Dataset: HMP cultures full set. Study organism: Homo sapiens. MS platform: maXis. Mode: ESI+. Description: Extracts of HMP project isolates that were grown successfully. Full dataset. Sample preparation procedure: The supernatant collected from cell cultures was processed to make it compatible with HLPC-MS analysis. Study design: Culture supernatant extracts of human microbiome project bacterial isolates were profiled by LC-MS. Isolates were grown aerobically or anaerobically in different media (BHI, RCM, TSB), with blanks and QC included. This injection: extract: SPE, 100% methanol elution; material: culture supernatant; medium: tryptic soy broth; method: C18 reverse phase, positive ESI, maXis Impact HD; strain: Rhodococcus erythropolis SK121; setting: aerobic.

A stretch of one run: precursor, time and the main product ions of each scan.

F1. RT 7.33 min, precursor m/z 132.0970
strong (>30%): 86.089
medium (5-30%): 87.092 97.005 109.011 114.085 116.063 117.952 132.096
weak (<5%): 106.066

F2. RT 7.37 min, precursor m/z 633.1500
strong (>30%): 633.151
medium (5-30%): 373.095
weak (<5%): 76.020 96.916 223.063 225.057 226.042 284.977 287.007 299.072 301.047 329.038 355.069 357.060 358.078 490.215 570.257 594.976

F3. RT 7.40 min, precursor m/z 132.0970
strong (>30%): 86.088
medium (5-30%): 86.051 87.995 97.003 98.005 109.014 121.015 132.095

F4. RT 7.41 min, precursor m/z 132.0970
strong (>30%): 86.089
medium (5-30%): 87.090 97.002 98.003 106.008 113.018 113.058 115.961
weak (<5%): 116.064

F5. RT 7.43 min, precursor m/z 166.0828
strong (>30%): 120.075
medium (5-30%): 103.047 107.042 121.076 131.043 139.121 166.087
weak (<5%): 119.964 124.076 149.059

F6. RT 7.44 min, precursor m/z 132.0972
strong (>30%): 86.088 132.097
medium (5-30%): 84.037 87.995 88.033 92.943 97.005 100.009 106.007 109.011 110.867 115.959

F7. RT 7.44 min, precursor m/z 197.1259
strong (>30%): 120.079 197.126
medium (5-30%): 83.036 120.033 124.110 130.073 158.992 181.131 194.967
weak (<5%): 82.932

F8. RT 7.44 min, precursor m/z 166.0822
strong (>30%): 120.075
medium (5-30%): 107.043 118.056 121.079 124.073
weak (<5%): 132.045

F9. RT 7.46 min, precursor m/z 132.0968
strong (>30%): 86.088 132.096
medium (5-30%): 106.007 111.014 115.955 116.057 120.952

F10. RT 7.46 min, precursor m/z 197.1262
strong (>30%): 197.128
medium (5-30%): 98.052 120.077 127.950 130.081 136.915 145.073 154.072 156.162 169.135 172.943
weak (<5%): 132.038

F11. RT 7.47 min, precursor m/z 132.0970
strong (>30%): 86.088
medium (5-30%): 85.915 87.086 87.998 97.002 100.008 106.004 111.018 115.957 120.025 129.064 132.095
weak (<5%): 107.005 121.961

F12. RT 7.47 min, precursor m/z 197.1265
strong (>30%): 197.125
medium (5-30%): 95.078 96.044 98.054 120.071 129.098 154.069

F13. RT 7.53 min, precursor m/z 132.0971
strong (>30%): 86.089
medium (5-30%): 87.996 88.015 97.004 98.000 101.004 106.009 113.018 115.010 120.021 132.094

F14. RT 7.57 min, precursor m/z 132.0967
strong (>30%): 86.089
medium (5-30%): 87.995 97.008 106.009 109.014 115.077 115.958 116.065 132.097

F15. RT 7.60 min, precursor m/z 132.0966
strong (>30%): 86.088 132.098
medium (5-30%): 74.930 88.994 97.003 98.001 100.008 109.013 116.039 116.965 117.857 118.014 120.019

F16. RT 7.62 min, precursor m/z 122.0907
strong (>30%): 105.063
medium (5-30%): 79.043 117.939

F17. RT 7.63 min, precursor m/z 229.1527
strong (>30%): 229.155
medium (5-30%): 96.035 106.048 135.971 142.986 151.141 164.969 169.093 181.091 208.904 211.106
weak (<5%): 123.103 190.021

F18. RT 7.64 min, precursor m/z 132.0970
strong (>30%): 86.089 132.097
medium (5-30%): 86.115 87.998 97.001 100.004 103.047 105.996 109.009 111.013 112.009 116.966 118.952 119.849 121.016 121.964

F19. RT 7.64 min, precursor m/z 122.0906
strong (>30%): 105.064
medium (5-30%): 79.047 88.992 106.068 122.092
weak (<5%): 103.046

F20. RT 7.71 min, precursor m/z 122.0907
strong (>30%): 105.063
medium (5-30%): 79.048 80.042 103.050 106.068 122.091

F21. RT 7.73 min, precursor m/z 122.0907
strong (>30%): 105.064
medium (5-30%): 103.049 106.071 107.055 122.090

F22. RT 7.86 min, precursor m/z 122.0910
strong (>30%): 105.064
medium (5-30%): 79.050 106.066 122.088

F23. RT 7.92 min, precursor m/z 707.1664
strong (>30%): 707.166
medium (5-30%): 223.059 226.035 298.086 300.064 356.065 371.101 373.101 430.091 431.078
weak (<5%): 224.078 225.060 268.982 299.065 357.070 361.020 372.098 445.116

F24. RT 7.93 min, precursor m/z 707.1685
strong (>30%): 707.167
medium (5-30%): 225.038 373.100
weak (<5%): 87.037 223.063 227.035 266.993 283.032 297.077 299.061 300.052 301.054 355.065 357.073 371.095 429.090 431.099 704.487

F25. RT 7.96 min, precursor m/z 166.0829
strong (>30%): 120.075
medium (5-30%): 84.955 93.061 121.075 124.084 125.073 131.046 132.052
weak (<5%): 83.065 84.037 131.152

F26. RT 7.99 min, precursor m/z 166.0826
strong (>30%): 120.074 166.085
medium (5-30%): 91.047 103.047 121.080 131.042 139.118 148.076 148.960 149.022 149.051
weak (<5%): 117.946 124.112

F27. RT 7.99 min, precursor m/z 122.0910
strong (>30%): 105.062
medium (5-30%): 106.069

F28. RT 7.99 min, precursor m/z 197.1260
strong (>30%): 197.125
medium (5-30%): 83.060 101.097 102.942 120.074 123.075 149.119 154.070 169.137 178.085 179.126 181.100
weak (<5%): 112.105

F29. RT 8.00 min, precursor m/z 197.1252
strong (>30%): 197.126
medium (5-30%): 120.077 147.110 154.061 156.167 169.133

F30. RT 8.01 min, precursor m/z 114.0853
strong (>30%): 114.085
medium (5-30%): 92.941 98.998 100.000 109.006

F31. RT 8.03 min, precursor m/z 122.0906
strong (>30%): 105.064 122.093
medium (5-30%): 98.000 103.049 106.068

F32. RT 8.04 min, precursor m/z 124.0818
strong (>30%): 124.082
medium (5-30%): 79.049 107.070 116.966

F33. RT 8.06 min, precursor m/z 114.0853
strong (>30%): 114.086
medium (5-30%): 74.930 92.938 100.000 108.003 111.010

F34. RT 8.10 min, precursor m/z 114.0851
strong (>30%): 114.086
medium (5-30%): 92.946 98.997 108.008 111.008
weak (<5%): 79.046

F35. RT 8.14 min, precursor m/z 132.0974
strong (>30%): 86.090 132.098
medium (5-30%): 97.003 103.051 104.052 109.007 111.011 115.958 118.016
weak (<5%): 123.064

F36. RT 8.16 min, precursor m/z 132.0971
strong (>30%): 86.089
medium (5-30%): 74.927 87.093 97.003 100.007 106.006 110.009 115.079 115.961 117.956 126.956 132.098
weak (<5%): 107.005

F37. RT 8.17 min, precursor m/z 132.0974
strong (>30%): 86.090 106.010 132.099
medium (5-30%): 86.054 87.095 97.003 97.136 111.012 125.957

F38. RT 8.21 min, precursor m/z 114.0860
strong (>30%): 114.087
medium (5-30%): 74.929 79.048 96.078 100.002 111.007

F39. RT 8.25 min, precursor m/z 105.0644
strong (>30%): 104.098 105.064
medium (5-30%): 105.029 105.345
weak (<5%): 105.549

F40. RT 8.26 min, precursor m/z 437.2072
strong (>30%): 136.071 203.099
medium (5-30%): 190.090 194.084 207.115 208.014 218.079 221.101 235.109 251.109 269.861 298.970 325.228 348.803 363.178 389.033 411.231 414.093

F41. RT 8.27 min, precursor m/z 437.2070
strong (>30%): 203.100
medium (5-30%): 118.048 136.072 165.987 184.889 204.104 207.100 208.109 267.114 268.972 303.826 305.060 352.202 399.242 421.214
weak (<5%): 91.048

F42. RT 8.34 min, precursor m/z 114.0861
strong (>30%): 114.087
medium (5-30%): 74.926 89.994 108.009

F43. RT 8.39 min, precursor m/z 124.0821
strong (>30%): 124.082
medium (5-30%): 83.053 106.068

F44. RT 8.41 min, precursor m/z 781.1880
strong (>30%): 781.187
medium (5-30%): 225.044 299.061 355.069 356.071 371.100 372.106 373.100 446.117 447.120
weak (<5%): 167.052 267.004 285.016 286.006 300.060 301.052 357.074 360.032

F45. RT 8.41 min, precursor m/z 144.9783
strong (>30%): 121.961
medium (5-30%): 91.050 98.056 103.947 116.968 123.960 131.956 144.975

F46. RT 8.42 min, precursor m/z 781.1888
strong (>30%): 781.189
medium (5-30%): 299.061 300.062 371.102 372.102 373.103
weak (<5%): 167.052 283.056 297.085 301.060 355.072 356.073 358.071 360.031 374.104 431.083 447.133 779.519

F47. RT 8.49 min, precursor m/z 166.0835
strong (>30%): 120.075
medium (5-30%): 109.093 112.069 121.060 121.078 121.967 124.093 131.047 137.966 148.085 149.018 149.058

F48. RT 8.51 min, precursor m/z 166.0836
strong (>30%): 120.075 166.085
medium (5-30%): 107.046 121.080 124.084
weak (<5%): 83.053 149.051

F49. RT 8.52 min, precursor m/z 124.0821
strong (>30%): 124.082
weak (<5%): 83.051

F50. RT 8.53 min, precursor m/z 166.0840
strong (>30%): 120.076
medium (5-30%): 109.101 124.082 131.043 132.034 151.019
weak (<5%): 107.049

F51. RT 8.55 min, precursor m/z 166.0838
strong (>30%): 120.075 166.084
medium (5-30%): 103.049 111.040 121.080 122.089 124.085

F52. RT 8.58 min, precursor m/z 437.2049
strong (>30%): 203.102
medium (5-30%): 135.118 136.069 163.125 164.918 184.889 201.120 202.042 230.161 234.968 267.105 288.101
weak (<5%): 138.054 207.115 226.143 296.192 327.223

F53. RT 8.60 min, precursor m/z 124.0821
strong (>30%): 124.083
weak (<5%): 106.068

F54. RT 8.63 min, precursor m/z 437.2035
strong (>30%): 203.100
medium (5-30%): 112.948 136.072 146.909 207.112 211.143 232.122 237.107 252.879 267.058 301.035 302.833 304.804 346.141 371.338 371.772 376.188 377.141

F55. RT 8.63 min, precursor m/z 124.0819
strong (>30%): 124.082
medium (5-30%): 106.064

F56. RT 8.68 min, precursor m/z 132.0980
strong (>30%): 86.090 132.098
medium (5-30%): 97.004 101.004 106.011

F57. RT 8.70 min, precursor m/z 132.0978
strong (>30%): 86.089
medium (5-30%): 86.061 87.091 87.998 97.001 106.006 112.016 115.958 121.961 132.095
weak (<5%): 88.862 117.929 124.940

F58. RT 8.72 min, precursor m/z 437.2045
strong (>30%): 203.100
medium (5-30%): 84.075 99.110 119.043 136.072 152.153 157.126 185.088 187.144 198.019 201.111 204.102 207.117 211.158 231.105 235.105 280.121 363.229

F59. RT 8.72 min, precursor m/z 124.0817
strong (>30%): 124.081
medium (5-30%): 83.055

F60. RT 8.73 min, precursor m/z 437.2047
strong (>30%): 136.071 203.102
medium (5-30%): 120.075 203.136 204.106 207.107 267.081 267.112 366.172
weak (<5%): 96.911 173.024 273.998 340.206 341.313
